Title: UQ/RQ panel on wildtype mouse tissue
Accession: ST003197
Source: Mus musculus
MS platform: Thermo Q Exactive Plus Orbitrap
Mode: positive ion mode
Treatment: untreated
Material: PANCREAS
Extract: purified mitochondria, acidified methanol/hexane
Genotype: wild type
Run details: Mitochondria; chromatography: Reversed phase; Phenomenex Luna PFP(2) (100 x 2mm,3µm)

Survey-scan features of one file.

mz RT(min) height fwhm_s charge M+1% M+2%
680.234 4.71 2.2e5 6 1 65 -
721.504 4.71 1.5e5 7 - - -
663.086 4.71 1.4e5 3 - - -
663.822 4.71 1.4e5 3 3 128 -
849.589 4.71 1.4e5 8 - - -
774.566 4.71 1.3e5 5 - - -
680.479 4.72 4.0e7 5 1 48 12
708.510 4.72 1.3e7 6 1 49 12
736.542 4.72 6.8e6 5 1 51 13
685.434 4.72 5.1e6 5 1 45 11
701.408 4.72 2.8e6 4 1 47 17
726.460 4.72 1.0e6 4 1 53 12
762.569 4.72 9.5e5 6 1 48 31
792.602 4.72 7.6e5 4 1 62 11
810.583 4.72 5.6e5 5 - - -
836.565 4.72 5.0e5 5 1 54 25
732.940 4.72 3.0e5 3 1 41 -
807.405 4.72 3.0e5 3 1 62 -
975.769 4.72 2.9e5 6 1 66 24
680.724 4.72 2.5e5 5 1 51 -
806.404 4.72 2.2e5 3 - - -
812.693 4.72 2.0e5 4 - - -
790.624 4.72 1.7e5 3 - - -
900.741 4.72 1.6e5 3 1 47 -
798.371 4.72 1.6e5 4 1 57 27
633.415 4.72 1.2e5 3 - - -
750.521 4.74 1.4e6 7 1 49 -
731.489 4.74 6.7e5 7 1 52 -
833.595 4.76 2.0e5 7 1 63 -
690.627 4.78 1.4e5 5 - - -
739.506 4.79 1.4e5 3 - - -
740.502 4.79 1.2e5 4 - - -
763.589 4.79 1.2e5 13 - - -
646.614 4.80 1.1e7 4 1 47 11
628.603 4.80 8.9e6 4 1 46 12
668.595 4.80 3.7e6 3 1 47 12
610.596 4.80 3.6e5 2 1 43 -
684.572 4.80 2.1e5 4 1 51 24
748.679 4.80 1.1e5 4 - - -
616.564 4.81 3.5e5 3 1 43 10
672.626 4.81 1.9e5 6 1 55 14
678.478 4.81 1.2e5 23 - - -
654.621 4.81 1.2e5 4 - - -
642.584 4.82 3.5e5 5 1 45 -
828.659 4.82 1.4e5 3 - - -
620.599 4.83 1.9e6 4 1 45 11
602.588 4.83 1.4e6 4 1 45 10
627.488 4.85 1.4e5 3 - - -
613.617 4.86 1.1e5 9 - - -
704.643 4.87 1.3e5 4 1 50 -
660.621 4.93 2.7e5 4 1 46 15
998.288 4.94 1.3e5 4 1 86 -
656.600 4.95 1.7e5 4 1 49 13
634.615 4.96 1.0e6 6 1 46 15
616.603 4.96 6.9e5 6 1 47 12
608.600 4.96 3.9e5 4 1 53 -
638.662 4.96 1.7e5 15 1 45 -
652.639 4.96 1.2e5 15 1 44 -
610.627 4.97 8.4e5 15 1 40 -
917.662 4.97 1.9e5 4 1 73 27
912.709 4.97 1.6e5 4 1 64 34
603.521 4.98 2.7e5 14 1 41 -
750.407 4.99 2.9e5 4 1 51 55
647.460 4.99 1.1e5 3 - - -
826.635 5.00 1.5e5 4 1 64 -
610.185 5.01 2.8e6 4 1 58 43
742.521 5.02 1.5e5 7 1 57 23
648.629 5.03 1.3e7 6 1 47 12
630.619 5.03 9.0e6 6 1 47 12
670.611 5.03 2.6e6 6 1 49 12
612.610 5.03 5.4e5 12 - - -
685.390 5.03 1.9e5 25 - - -
741.524 5.03 1.6e5 7 - - -
740.525 5.03 1.2e5 7 - - -
693.685 5.03 1.1e5 4 1 62 20
686.586 5.04 2.2e5 5 1 48 -
727.576 5.04 1.2e5 2 - - -
674.643 5.05 4.6e5 5 1 49 15
656.634 5.05 2.4e5 5 1 51 15
696.632 5.05 1.3e5 5 1 53 13
828.650 5.06 2.5e5 5 1 59 27
622.615 5.09 2.3e6 6 1 44 11
604.604 5.09 1.7e6 6 1 44 10
644.596 5.09 2.9e5 6 1 49 -
744.591 5.17 1.1e5 3 1 61 -
824.656 5.21 3.1e5 4 1 63 29
644.631 5.23 2.4e5 7 1 50 -
662.646 5.24 3.9e5 8 - - -
663.639 5.24 1.9e5 11 1 32 -
636.630 5.26 1.5e6 6 1 47 -
618.620 5.26 1.1e6 6 1 46 12
658.611 5.26 2.2e5 4 1 49 13
615.579 5.33 1.3e6 12 1 44 10
638.655 5.33 4.1e5 12 1 45 8
676.661 5.36 5.3e5 6 1 51 15
658.650 5.37 3.1e5 6 1 52 16
684.204 5.38 1.6e6 5 1 66 53
793.612 5.39 2.3e5 5 - - -
794.618 5.40 3.5e5 4 1 48 -
614.624 5.42 2.6e5 21 - - -
650.645 5.43 6.6e6 7 1 47 12
632.635 5.43 4.3e6 7 1 47 12
672.626 5.43 9.3e5 7 1 48 12
628.376 5.43 2.0e5 5 1 46 9
721.581 5.47 2.2e5 5 - - -
699.596 5.48 6.2e5 4 1 44 14
824.600 5.49 2.1e5 4 1 61 25
817.610 5.60 7.9e5 4 1 58 21
812.656 5.62 7.6e5 9 1 60 22
795.630 5.62 5.6e5 7 1 61 18
833.584 5.62 2.7e5 6 1 72 38
664.659 5.68 2.5e5 8 1 50 -
646.653 5.68 1.6e5 9 1 44 -
981.280 5.68 1.6e5 30 1 86 55
808.605 5.69 3.8e5 5 1 62 -
980.279 5.69 1.6e5 30 - - -
794.642 5.72 1.6e5 4 - - -
678.678 5.90 1.4e5 8 - - -
862.681 5.95 3.4e5 5 1 47 -
861.677 5.95 3.3e5 5 - - -
870.745 5.97 1.1e5 11 - - -
896.766 5.98 1.9e5 7 1 67 30
758.223 6.05 8.9e5 7 1 74 60
808.663 6.10 6.6e5 6 1 61 -
810.592 6.18 1.7e5 17 1 50 -
880.721 6.22 4.3e5 9 1 65 -
901.643 6.24 1.4e5 6 1 66 -
863.696 6.25 2.5e5 8 1 62 24
885.674 6.25 2.2e5 7 1 68 27
898.780 6.41 2.0e5 9 1 63 -
612.609 6.51 1.8e5 13 1 40 -
810.677 6.62 2.2e5 19 - - -
610.585 6.62 1.6e5 7 - - -
811.702 6.62 1.5e5 10 1 35 -
666.604 6.63 1.6e5 20 1 45 -
640.589 6.68 5.1e5 24 1 44 11
612.611 6.78 1.9e5 90 - - -
610.572 6.78 1.8e5 11 - - -
668.620 6.79 6.3e5 40 1 46 13
832.241 7.00 7.3e5 9 1 83 71
848.773 7.02 1.2e5 9 1 58 -
696.651 7.21 4.6e5 39 1 49 -
638.606 7.24 2.9e5 41 1 44 -
666.639 7.27 2.6e5 34 1 46 -
879.632 7.27 1.1e5 28 - - -
906.260 8.31 2.4e5 14 1 87 -
908.260 8.32 2.0e5 14 1 56 32
615.574 9.69 1.5e5 64 - - -
613.341 9.69 1.4e5 1 1 28 -
608.386 9.69 3.6e5 1 1 33 -
652.413 9.69 2.3e5 1 - - -
696.436 9.69 1.4e5 1 - - -
832.585 9.70 2.1e5 2 1 46 -
798.537 9.70 2.0e5 3 1 60 41
772.512 9.70 1.9e5 2 - - -
826.589 9.70 1.3e5 1 - - -
809.604 9.70 1.2e5 1 - - -
838.633 9.70 3.6e5 2 - - -
748.517 9.70 3.6e5 1 - - -
768.556 9.70 2.0e5 3 1 48 -
738.499 9.70 1.4e5 3 1 56 -
812.623 9.71 6.5e5 3 - - -
834.614 9.71 6.1e5 10 - - -
790.044 9.71 3.1e5 3 - - -
814.659 9.71 3.0e5 9 1 45 28
757.575 9.71 2.8e5 3 - - -
776.037 9.71 2.1e5 3 2 150 -
785.604 9.71 1.4e5 4 - - -
777.554 9.71 1.4e5 3 - - -
814.044 9.71 1.3e5 2 - - -
752.557 9.71 1.3e5 3 - - -
863.507 9.71 7.6e5 3 1 74 -
790.626 9.71 7.6e5 4 1 14 -
780.591 9.71 4.0e5 3 1 53 -
789.027 9.71 2.5e5 3 - - -
808.599 9.71 2.5e5 1 - - -
901.514 9.71 2.3e5 3 1 83 60
877.514 9.71 2.2e5 3 - - -
796.584 9.71 1.9e5 3 1 50 -
802.563 9.71 1.7e5 1 2 157 -
864.006 9.71 1.5e5 3 - - -
889.525 9.71 1.4e5 3 - - -
878.026 9.71 1.4e5 2 - - -
791.034 9.71 1.4e5 3 - - -
804.579 9.71 1.3e5 2 - - -
891.538 9.71 3.5e5 2 - - -
890.526 9.71 1.9e5 2 - - -
851.498 9.71 1.7e5 3 - - -
731.579 9.71 4.4e5 3 - - -
926.760 9.71 3.2e5 3 1 60 -
821.436 9.71 2.5e5 3 1 67 -
832.602 9.71 1.5e5 1 - - -
759.611 9.72 2.6e5 3 - - -
913.524 9.72 1.4e5 2 - - -
914.515 9.72 1.1e5 1 - - -
947.569 9.72 3.7e5 3 1 75 39
946.574 9.72 2.2e5 2 - - -
862.505 9.72 3.1e5 4 - - -
986.418 9.72 1.6e5 2 1 64 38
878.515 9.72 1.4e5 3 - - -
